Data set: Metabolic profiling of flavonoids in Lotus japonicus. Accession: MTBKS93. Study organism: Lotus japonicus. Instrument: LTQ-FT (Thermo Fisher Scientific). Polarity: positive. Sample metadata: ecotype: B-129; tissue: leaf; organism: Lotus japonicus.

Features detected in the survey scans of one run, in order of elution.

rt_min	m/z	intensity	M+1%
27.67	250.2104	4.6e4	-
27.69	506.1891	3.9e4	20
27.69	511.1445	3.0e4	-
27.69	261.1321	2.8e4	-
27.70	919.2773	9.8e4	41
27.72	440.1505	9.3e4	24
27.73	773.2176	1.1e5	38
27.73	476.1784	8.5e4	18
27.73	261.1319	3.2e4	-
27.75	481.1338	5.7e4	21
27.77	252.2179	7.3e4	-
27.81	295.2684	5.0e4	-
27.83	264.1451	5.8e4	-
27.86	786.3362	3.0e4	43
27.86	388.2491	2.7e4	-
27.89	286.1272	2.1e4	-
27.90	371.2290	9.3e4	17
27.92	409.1851	5.6e4	-
27.94	250.2103	4.2e4	-
27.97	271.1854	2.3e4	-
28.05	272.1924	6.3e4	-
28.05	328.2342	3.1e4	-
28.05	411.2006	2.3e4	-
28.06	250.2103	4.4e4	-
28.09	381.0371	2.3e4	-
28.12	295.2684	5.8e4	-
28.16	264.1451	7.6e4	-
28.16	302.1245	3.7e4	-
28.17	252.2179	7.2e4	-
28.17	305.1582	2.8e4	-
28.19	284.2078	3.5e4	-
28.19	1125.6918	3.1e4	30
28.19	605.0219	2.4e4	37
28.20	786.3361	4.2e4	29
28.20	271.1853	2.1e4	-
28.22	250.2103	3.9e4	-
28.26	286.1272	4.0e4	-
28.30	267.2369	3.3e4	-
28.31	1135.0662	3.0e4	-
28.31	271.1853	2.2e4	-
28.33	261.1318	3.1e4	-
28.33	406.2451	2.9e4	-
28.33	411.2006	2.6e4	-
28.37	1134.1886	2.8e4	62
28.39	1134.5653	4.4e4	-
28.39	1008.5020	3.0e4	-
28.39	1134.3150	3.0e4	146
28.40	484.9472	2.8e4	80
28.42	1134.6898	4.5e4	-
28.44	1134.4401	4.0e4	75
28.44	376.1406	2.9e4	-
28.45	786.3365	4.3e4	30
28.45	578.1871	2.7e4	28
28.47	250.2103	4.4e4	-
28.47	573.2317	3.4e4	-
28.47	1008.6142	2.3e4	-
28.48	280.0826	3.6e4	-
28.50	420.1818	6.2e4	-
28.50	635.2581	2.1e4	-
28.51	284.2078	3.5e4	-
28.51	260.0453	2.8e4	-
28.51	832.3498	2.3e4	-
28.51	930.4538	2.1e4	68
28.53	900.2832	3.1e4	40
28.54	280.5586	2.8e4	-
28.56	263.0536	1.3e5	16
28.56	867.2227	5.5e4	45
28.56	258.0982	4.1e4	-
28.56	759.1490	3.7e4	40
28.58	280.0827	1.1e5	12
28.58	621.1459	4.2e4	-
28.58	300.2029	2.7e4	-
28.59	849.3499	3.2e4	-
28.59	766.1700	3.1e4	-
28.61	740.1754	6.3e4	72
28.61	258.0983	5.4e4	-
28.61	498.1631	4.9e4	21
28.61	745.1600	2.3e4	-
28.61	515.1338	2.3e4	51
28.61	508.0962	2.3e4	63
28.62	535.0562	1.2e5	21
28.62	783.1158	6.6e4	35
28.62	999.2153	4.5e4	50
28.62	1102.7062	3.6e4	-
28.62	481.1364	3.1e4	-
28.62	787.1113	2.4e4	-
28.64	547.0462	6.1e4	-
28.64	775.1218	4.8e4	34
28.64	635.1664	4.7e4	63
28.64	376.0340	2.8e4	-
28.64	505.0946	2.6e4	29
28.64	755.1992	2.0e4	-
28.65	258.0980	4.7e4	-
28.65	628.1290	2.2e4	60
28.65	512.0935	2.0e4	44
28.67	380.0775	1.0e5	43
28.67	765.1664	8.5e4	-
28.67	544.0539	3.8e4	-
28.67	305.1583	3.0e4	-
28.67	774.1140	2.7e4	-
28.67	387.2031	2.3e4	-
28.68	545.0474	8.8e4	-
28.68	534.0484	4.0e4	-
28.68	385.0391	2.5e4	-
28.68	1096.3594	2.3e4	49
28.70	250.2104	5.1e4	-
28.70	525.1010	4.1e4	-
28.70	261.1320	2.9e4	-
28.72	284.2079	4.2e4	11
28.75	328.2345	3.6e4	-
28.75	376.0344	3.3e4	-
28.75	758.6903	2.1e4	92
28.76	1019.2753	9.3e4	47
28.76	638.1545	6.4e4	71
28.76	867.2251	6.0e4	32
28.76	378.0311	2.9e4	-
28.76	930.9556	2.5e4	-
28.76	422.6221	2.5e4	35
28.78	284.2081	4.7e4	10
28.79	252.2180	9.9e4	-
28.79	757.1871	7.7e4	56
28.79	272.1925	7.5e4	-
28.79	252.4103	5.6e4	29
28.79	1059.2081	2.6e4	-
28.79	779.1836	2.4e4	-
28.79	526.1081	2.2e4	68
28.81	379.1172	5.7e4	33
28.81	518.1215	5.1e4	53
28.81	896.2330	3.3e4	92
28.82	250.2105	6.0e4	-
28.82	786.3396	4.1e4	38
28.82	784.1848	2.4e4	56
28.84	261.1320	4.1e4	-
28.84	757.2683	2.1e4	-
28.85	430.5854	2.5e4	41
28.87	376.0344	3.0e4	-
28.88	573.2329	4.4e4	-
28.88	376.1409	3.4e4	-
28.88	578.1883	2.9e4	40
28.88	857.2979	2.4e4	-
28.90	305.1585	3.4e4	-
28.90	505.3643	2.9e4	41
28.92	379.1020	5.5e4	18
28.93	409.1855	1.1e5	22
28.95	374.1465	1.0e5	19
28.95	591.1881	3.3e4	50
28.96	969.3011	2.8e4	92
28.96	802.2848	2.5e4	-
28.99	252.4103	1.0e5	27
28.99	252.4076	4.0e4	40
28.99	256.1767	2.4e4	-
29.01	379.1172	1.0e5	40
29.01	378.6078	8.8e4	40
29.01	250.2106	6.0e4	-
29.01	379.6161	4.1e4	-
29.01	284.2081	4.0e4	-
29.02	433.1157	6.3e4	25
29.02	595.1706	4.5e4	34
29.02	378.0314	3.0e4	-
29.02	376.0344	2.9e4	-
29.04	252.2181	1.1e5	-
29.05	272.1925	8.4e4	7
29.05	426.5884	2.8e4	-
29.07	784.1861	4.3e4	78
29.08	250.2105	6.8e4	-
29.08	344.2295	3.6e4	-
29.08	788.1838	3.4e4	80
29.08	1154.3137	3.2e4	98
29.08	757.2668	2.0e4	-
29.10	439.1156	5.0e4	35
29.10	801.1904	3.2e4	44
29.12	528.2807	6.7e4	27
29.12	418.6021	4.7e4	48
29.12	261.1320	4.0e4	-
29.12	267.2371	3.5e4	-
29.13	284.2080	3.6e4	25
29.16	815.2298	5.7e4	35
29.18	376.1408	2.4e4	-
29.19	573.2323	1.2e5	24
29.19	394.1514	1.0e5	22
29.19	521.2044	1.0e5	28
29.19	578.1876	9.2e4	26
29.19	556.2056	7.5e4	31
29.21	556.2419	3.7e4	-
29.21	300.2029	2.5e4	-
29.21	656.3161	2.1e4	-
29.22	561.1973	2.8e4	-
29.24	665.2329	2.5e4	-
29.27	250.2104	4.7e4	-
29.29	284.2080	3.4e4	-
29.30	765.1894	5.0e4	33
29.30	903.2940	2.5e4	65
29.30	328.2351	2.3e4	-
29.33	389.2187	5.3e4	21
29.35	295.2684	5.3e4	-
29.41	460.3138	1.0e5	23
29.41	250.2104	4.6e4	-
29.41	378.0312	2.3e4	-
29.43	605.3223	4.9e4	64
29.43	422.1913	2.9e4	-
29.43	1005.5356	2.8e4	83
29.43	760.3407	2.2e4	41
29.43	453.2118	2.2e4	-
29.43	435.1989	2.2e4	-
29.44	798.4898	1.1e5	38
29.44	999.5136	5.4e4	50
29.44	418.1942	2.8e4	-
29.44	800.4371	2.7e4	90
29.44	436.2926	2.4e4	-
29.44	617.3056	2.3e4	40
29.46	781.4630	8.4e4	41
29.46	410.2080	7.0e4	45
29.46	499.1541	4.4e4	24
29.46	415.2557	4.3e4	-
29.46	946.4353	3.9e4	48
29.46	963.4618	3.0e4	47
29.47	968.4173	4.2e4	48
29.47	376.1407	2.2e4	-
29.47	256.1211	2.0e4	-
29.49	573.2322	1.1e5	24
29.49	578.1876	8.2e4	25
29.49	556.2055	7.8e4	33
29.49	394.1514	6.6e4	20
29.52	272.1925	6.4e4	-
29.57	305.1583	3.0e4	-
29.58	387.2031	5.3e4	17
29.60	443.1345	4.9e4	28
29.60	443.1377	3.9e4	36
29.60	424.1622	3.8e4	24
29.60	261.1319	3.5e4	-
29.60	454.1578	2.4e4	-
29.60	474.5934	2.4e4	51
29.60	443.1284	2.2e4	42
29.61	462.6100	5.8e4	41
29.61	250.2104	5.1e4	-
29.61	603.2432	4.1e4	28
29.61	845.2405	3.6e4	56
29.61	608.1985	3.1e4	23
29.63	1083.4492	5.5e4	-
29.63	378.0313	2.4e4	-
29.63	856.2926	2.3e4	42
29.63	927.9572	2.2e4	-
29.64	1082.9490	9.8e4	20
29.66	928.3851	6.9e4	-
29.66	1082.4489	3.5e4	245
29.66	405.2136	2.9e4	-
29.66	1099.9571	2.4e4	-
29.67	1083.2830	6.7e4	-
29.67	928.5282	6.3e4	-
29.67	928.0998	5.1e4	34
29.67	928.8147	3.9e4	-
29.67	404.1570	3.0e4	-
29.67	1083.7831	2.3e4	-
29.67	928.9571	2.1e4	-
29.69	928.2423	7.0e4	15
29.69	942.8210	2.8e4	-
29.69	1099.4576	2.0e4	127
29.71	1082.6158	6.7e4	117
29.71	250.2104	5.2e4	-
29.71	928.6707	4.8e4	-
29.72	252.2179	8.5e4	-
29.74	1092.4509	2.0e4	-
29.75	830.2478	2.7e4	-
29.75	851.2271	2.3e4	-
29.77	528.2801	3.6e4	-
29.79	284.2078	3.5e4	-
29.81	272.1926	5.8e4	-
29.81	521.2042	3.9e4	29
29.81	870.2716	3.5e4	44
29.81	892.2538	2.0e4	40
29.83	284.2079	3.2e4	-
29.84	603.3379	1.2e5	24
29.86	465.1752	2.5e4	23
29.88	603.2426	4.6e4	29
29.88	586.2159	3.9e4	31
29.88	608.1980	3.0e4	-
29.89	602.0878	2.3e4	-
29.89	424.1620	2.0e4	-
29.91	540.1737	1.2e5	24
29.91	378.1199	8.1e4	15
29.91	408.0710	3.1e4	-
29.92	261.1321	2.7e4	-
29.94	305.1583	2.6e4	-
29.95	873.2715	6.5e4	44
29.95	295.2685	5.2e4	-
29.97	250.2104	4.7e4	-
29.97	267.2370	3.8e4	-
29.99	851.2268	1.0e5	37
29.99	271.1854	2.3e4	-
30.00	284.2079	3.3e4	-
30.00	845.2397	2.8e4	42
30.05	252.2179	8.1e4	-
30.06	250.2104	5.0e4	-
30.06	305.1583	2.8e4	-
30.06	376.0341	2.6e4	-
30.06	378.0310	2.5e4	21
30.08	379.1016	7.4e4	19
30.08	295.2684	5.2e4	-
30.08	374.1462	4.4e4	18
30.08	435.1548	2.4e4	39
30.09	261.1319	4.0e4	-
30.09	735.2150	4.0e4	35
30.13	295.2685	4.9e4	-
30.17	271.1853	2.2e4	-
30.19	838.3894	6.0e4	40
30.19	267.2370	3.0e4	-
30.19	310.0773	2.1e4	-
30.20	540.1738	9.2e4	28
30.20	643.1145	3.0e4	32
30.22	865.7661	6.4e4	113
30.22	300.2029	2.3e4	-
30.30	550.2566	3.0e4	-
30.33	295.2684	6.0e4	-
30.33	271.1854	2.5e4	-
30.34	528.2801	2.5e4	33
30.36	284.2079	3.2e4	-
30.41	865.2425	5.8e4	46
30.41	376.0340	2.6e4	-
30.43	592.5139	2.0e4	-
30.45	942.3304	3.3e4	50
30.47	870.3081	1.0e5	41
30.49	843.2242	7.5e4	31
30.49	272.1924	7.0e4	-
30.49	662.8609	4.3e4	-
30.49	328.2344	3.1e4	-
30.49	379.1015	2.6e4	13
30.49	374.1461	2.1e4	-
30.50	1124.6901	9.4e4	-
30.50	250.2104	4.9e4	-
30.53	884.2876	8.7e4	40
30.53	295.2684	6.1e4	-
30.53	271.1854	2.2e4	-
30.55	662.6101	3.3e4	96
30.56	783.2385	2.0e4	36
30.58	252.2179	7.5e4	-
30.59	391.2860	2.4e4	-
30.59	389.2187	2.3e4	-
30.63	261.1319	3.7e4	-
30.64	295.2684	5.7e4	-
30.69	895.2536	8.7e4	41
30.70	335.1350	2.0e4	-
30.72	651.2531	5.0e4	-
30.72	409.1850	2.6e4	-
30.74	588.1954	5.4e4	26
30.74	280.0827	3.3e4	-
30.77	504.3403	3.6e4	25
30.78	476.3088	9.3e4	18
30.78	375.1278	9.1e4	14
30.78	481.2643	7.2e4	23
30.78	540.6150	4.6e4	-
30.78	461.0653	2.1e4	-
30.80	353.1457	1.3e5	14
30.80	370.1724	9.3e4	14
30.80	335.1351	4.2e4	17
30.81	422.2404	2.9e4	-
30.83	405.2137	3.3e4	-
30.85	540.9496	3.5e4	-
30.85	866.2464	2.1e4	-
30.88	305.1583	3.3e4	-
30.88	349.1848	2.3e4	-
30.89	272.1925	6.0e4	-
30.89	609.2693	2.3e4	32
30.89	595.1545	2.2e4	28
30.91	573.2325	2.3e4	-
30.92	505.3637	5.9e4	28
30.92	394.1515	2.4e4	-
30.94	376.0341	3.0e4	-
30.97	261.1320	4.8e4	-
30.97	378.0312	2.6e4	-
30.97	416.5782	2.4e4	46
30.98	363.6091	1.0e5	32
30.98	364.1087	4.6e4	-
30.98	363.6029	4.1e4	39
30.98	758.1702	3.2e4	57
30.98	433.1151	2.6e4	-
30.98	754.1730	2.5e4	62
31.00	424.1098	8.2e4	36
31.00	746.1871	6.9e4	73
31.00	250.2104	5.8e4	-
31.00	415.5798	3.4e4	34
31.00	496.9467	3.0e4	69
31.00	411.5828	2.7e4	33
31.00	872.2888	2.1e4	-
31.02	252.2180	8.8e4	-
31.02	804.2110	2.3e4	74
31.03	421.6318	2.1e4	38
31.05	865.2439	1.0e5	44
31.06	577.1896	2.0e4	-
31.11	411.2008	1.1e5	21
31.14	305.1583	3.0e4	-
31.14	409.1851	2.1e4	-
31.15	252.2179	7.3e4	-
31.15	404.2296	2.1e4	-
31.19	328.2344	2.3e4	-
31.19	271.1853	2.2e4	-
31.22	295.2685	6.3e4	-
31.22	267.2370	3.4e4	-
31.23	284.2079	2.9e4	-
31.23	763.2095	2.6e4	-
31.33	271.1854	2.5e4	-
